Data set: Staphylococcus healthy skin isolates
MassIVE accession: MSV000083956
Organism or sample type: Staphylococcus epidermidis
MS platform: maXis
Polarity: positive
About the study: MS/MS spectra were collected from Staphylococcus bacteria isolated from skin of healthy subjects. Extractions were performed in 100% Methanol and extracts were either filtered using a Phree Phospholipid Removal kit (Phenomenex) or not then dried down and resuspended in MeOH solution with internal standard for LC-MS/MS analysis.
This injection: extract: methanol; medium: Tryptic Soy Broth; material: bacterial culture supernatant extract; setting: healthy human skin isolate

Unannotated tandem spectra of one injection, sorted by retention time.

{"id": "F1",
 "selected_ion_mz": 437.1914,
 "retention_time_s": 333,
 "ms2": {"113.0569": 29, "215.1327": 25, "230.1174": 24, "256.8420": 8, "290.1135": 31, "301.0280": 16, "305.1665": 5, "347.0137": 16, "348.1523": 18, "354.1693": 18, "390.1745": 18, "391.3565": 18, "412.8863": 33, "417.1898": 14, "435.0933": 17, "435.1543": 23, "435.3683": 16, "437.1893": 100}}

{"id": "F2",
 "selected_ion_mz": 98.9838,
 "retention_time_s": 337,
 "ms2": {"98.0694": 13, "98.9849": 100, "99.0562": 14}}

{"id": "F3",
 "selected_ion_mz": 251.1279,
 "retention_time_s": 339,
 "ms2": {"97.1036": 17, "189.1236": 12, "212.0195": 15, "228.0009": 24, "228.9855": 21, "229.0319": 26, "233.1789": 17, "251.1286": 100}}

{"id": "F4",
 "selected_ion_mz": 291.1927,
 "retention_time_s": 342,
 "ms2": {"157.0818": 21, "178.7814": 5, "191.1057": 18, "233.1208": 10, "233.1504": 28, "243.0126": 9, "249.1232": 17, "249.1866": 94, "250.1763": 22, "250.2165": 7, "291.1912": 100}}

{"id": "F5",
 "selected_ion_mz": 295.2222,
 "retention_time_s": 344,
 "ms2": {"137.0634": 5, "137.8667": 5, "139.0769": 11, "165.0586": 12, "168.8550": 7, "188.0574": 9, "193.1224": 9, "193.1714": 6, "195.1182": 10, "213.1569": 8, "221.0646": 18, "221.1180": 100, "222.1275": 8, "249.2281": 11, "262.1432": 7, "276.9919": 4, "277.1212": 9, "277.1825": 48, "277.2303": 11, "278.1815": 24, "293.2180": 8, "295.2233": 54}}

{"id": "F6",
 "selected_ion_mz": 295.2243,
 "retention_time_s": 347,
 "ms2": {"86.0948": 24, "163.0742": 22, "165.0543": 31, "215.1898": 22, "221.1058": 19, "247.0553": 17, "254.9255": 9, "271.0722": 14, "274.2195": 4, "275.7807": 7, "277.0183": 19, "277.1762": 16, "279.1410": 12, "293.1332": 10, "293.2010": 16, "295.2219": 100}}

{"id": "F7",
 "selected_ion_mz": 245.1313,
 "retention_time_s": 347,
 "ms2": {"124.0882": 100, "212.0848": 19, "229.1612": 74, "230.0873": 54, "232.0922": 29}}

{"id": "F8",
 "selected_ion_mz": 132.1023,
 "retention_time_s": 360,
 "ms2": {"86.0982": 39, "132.1022": 100}}

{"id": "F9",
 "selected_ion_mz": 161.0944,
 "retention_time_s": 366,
 "ms2": {"118.0829": 5, "161.0957": 100}}

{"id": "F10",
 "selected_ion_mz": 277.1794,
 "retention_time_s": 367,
 "ms2": {"107.0749": 46, "159.1130": 43, "163.1144": 22, "164.9342": 65, "168.0999": 43, "177.0867": 42, "179.0751": 37, "209.0838": 20, "219.1246": 60, "221.1131": 43, "235.1293": 35, "235.1701": 100, "236.1678": 17, "249.1141": 45}}

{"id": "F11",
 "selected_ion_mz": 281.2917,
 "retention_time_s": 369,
 "ms2": {"190.9625": 17, "265.2100": 15, "281.2923": 100}}

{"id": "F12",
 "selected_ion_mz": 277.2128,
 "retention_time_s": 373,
 "ms2": {"112.9060": 5, "165.0902": 11, "180.9730": 7, "206.9754": 17, "212.8863": 10, "277.2128": 100}}

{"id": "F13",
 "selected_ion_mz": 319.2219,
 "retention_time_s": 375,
 "ms2": {"177.8289": 4, "233.0831": 11, "247.0969": 8, "263.1334": 16, "319.2186": 100}}

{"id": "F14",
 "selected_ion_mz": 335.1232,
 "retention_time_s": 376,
 "ms2": {"249.0153": 73, "275.1231": 89, "277.1933": 44, "290.1279": 89, "295.1705": 100, "310.0979": 24, "314.0387": 37, "333.2285": 92}}

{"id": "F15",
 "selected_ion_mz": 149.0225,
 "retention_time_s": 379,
 "ms2": {"102.0508": 11, "149.0236": 100}}

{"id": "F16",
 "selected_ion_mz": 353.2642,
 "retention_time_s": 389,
 "ms2": {"139.1085": 23, "158.9603": 5, "226.0021": 6, "253.0879": 17, "253.1512": 15, "290.0701": 19, "307.0667": 15, "313.2821": 13, "330.0902": 20, "331.0952": 8, "351.2482": 18, "353.2666": 100}}

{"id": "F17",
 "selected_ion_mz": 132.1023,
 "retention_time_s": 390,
 "ms2": {"86.0991": 30, "89.0528": 14, "97.0289": 12, "116.0743": 3, "121.9589": 16, "132.0995": 100}}

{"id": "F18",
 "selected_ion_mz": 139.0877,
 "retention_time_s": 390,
 "ms2": {"92.0555": 31, "109.0750": 6, "139.0894": 100}}

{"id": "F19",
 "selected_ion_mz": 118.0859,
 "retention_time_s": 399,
 "ms2": {"118.0674": 35, "118.0876": 100, "118.1126": 5}}

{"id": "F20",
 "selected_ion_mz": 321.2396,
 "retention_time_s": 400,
 "ms2": {"150.0546": 8, "164.9309": 8, "231.0692": 10, "266.8580": 7, "308.7114": 4, "319.2013": 7, "319.2210": 8, "321.2440": 100}}

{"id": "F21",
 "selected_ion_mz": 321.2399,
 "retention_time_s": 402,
 "ms2": {"151.0969": 63, "229.1886": 74, "261.2004": 88, "276.0617": 80, "278.2629": 58, "279.1584": 66, "299.0807": 100, "319.2784": 72}}

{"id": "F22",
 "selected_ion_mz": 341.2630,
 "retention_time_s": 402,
 "ms2": {"85.0744": 35, "116.0766": 25, "265.1357": 8, "275.0300": 12, "282.2786": 23, "341.2586": 100}}

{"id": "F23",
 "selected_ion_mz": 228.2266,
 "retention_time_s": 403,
 "ms2": {"167.1024": 100, "167.1402": 89, "181.0993": 91}}

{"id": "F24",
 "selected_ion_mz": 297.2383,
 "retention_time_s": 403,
 "ms2": {"111.1202": 11, "121.0979": 14, "125.1316": 4, "136.9273": 11, "161.1297": 5, "165.1570": 9, "213.1822": 3, "213.2468": 3, "234.1155": 6, "237.1028": 12, "257.2474": 20, "275.2458": 4, "280.2557": 7, "283.0313": 10, "297.2416": 100}}

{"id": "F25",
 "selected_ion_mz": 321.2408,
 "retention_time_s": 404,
 "ms2": {"115.0690": 100, "260.9780": 61}}

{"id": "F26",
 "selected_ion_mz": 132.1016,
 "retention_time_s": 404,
 "ms2": {"86.0740": 17, "86.0942": 16, "115.0787": 6, "132.0997": 100}}

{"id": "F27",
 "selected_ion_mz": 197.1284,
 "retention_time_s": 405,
 "ms2": {"155.0767": 12, "169.1305": 13, "197.1267": 100}}

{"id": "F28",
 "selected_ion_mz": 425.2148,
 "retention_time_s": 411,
 "ms2": {"253.8899": 8, "309.1374": 11, "353.7393": 16, "367.9509": 30, "409.2986": 44, "423.2831": 16, "423.3136": 16, "425.2105": 100}}

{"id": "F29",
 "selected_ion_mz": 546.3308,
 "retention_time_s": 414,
 "ms2": {"175.0400": 8, "198.8588": 8, "254.9677": 10, "260.9685": 12, "263.0446": 56, "295.0753": 11, "304.1532": 11, "319.1085": 25, "334.8166": 14, "375.1690": 100, "376.1092": 9, "376.1711": 41, "393.1559": 11, "417.1951": 12, "431.2248": 33, "432.2385": 15, "433.2090": 9, "479.3017": 9, "487.2924": 86, "488.2230": 9, "488.3060": 48, "489.3114": 20}}

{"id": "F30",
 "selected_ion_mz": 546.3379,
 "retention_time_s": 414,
 "ms2": {"263.0002": 7, "263.0474": 34, "264.0551": 8, "319.0703": 7, "319.1100": 52, "350.0147": 8, "358.9075": 8, "375.1684": 100, "376.1850": 25, "377.1208": 5, "377.1804": 9, "431.1888": 7, "431.2385": 39, "432.1548": 6, "432.2313": 11, "467.6532": 5, "487.2205": 7, "487.2968": 76, "488.0485": 5, "488.2787": 19, "489.2964": 10, "509.2565": 12}}
